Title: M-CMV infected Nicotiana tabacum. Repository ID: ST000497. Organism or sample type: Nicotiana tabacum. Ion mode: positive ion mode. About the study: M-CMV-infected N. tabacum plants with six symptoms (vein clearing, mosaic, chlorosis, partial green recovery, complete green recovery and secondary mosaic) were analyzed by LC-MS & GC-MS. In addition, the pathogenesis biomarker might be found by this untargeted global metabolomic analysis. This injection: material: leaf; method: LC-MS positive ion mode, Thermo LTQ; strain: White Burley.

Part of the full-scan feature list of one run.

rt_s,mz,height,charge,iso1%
113,313.3,1.5e4,-,-
113,446.2,1.3e4,-,-
113,451.1,3.3e4,-,-
113,247.1,2.8e4,-,-
113,439.4,1.8e4,-,-
113,342.2,1.8e4,-,-
113,742.4,1.7e4,-,-
113,538.4,1.4e4,-,-
113,289.1,1.3e4,-,-
113,744.3,1.3e4,-,-
114,170.2,3.7e4,-,-
114,251.3,3.1e4,-,-
114,450.3,1.8e4,-,-
114,435.2,1.5e4,-,-
114,262.2,2.9e4,-,-
114,339.1,2.2e4,-,-
114,337.1,2.1e4,-,-
114,338.1,2.0e4,-,-
115,427.2,2.6e4,1,27
115,445.0,1.9e4,-,-
115,297.1,1.7e4,-,-
115,430.2,1.5e4,-,-
115,188.1,5.2e4,-,-
115,239.1,1.6e4,-,-
115,556.1,1.3e4,-,-
115,225.2,2.8e4,-,-
115,392.3,1.9e4,-,-
115,227.1,1.8e4,-,-
115,235.1,1.4e4,-,-
116,95.5,4.2e4,-,-
116,100.1,2.9e4,-,-
116,219.2,3.6e4,-,-
116,298.2,2.5e4,-,-
116,388.1,2.0e4,-,-
116,659.6,2.0e4,1,41
116,270.1,2.0e4,-,-
116,284.2,1.9e4,-,-
116,449.3,1.4e4,-,-
117,194.2,4.6e4,-,-
117,82.8,3.0e4,-,-
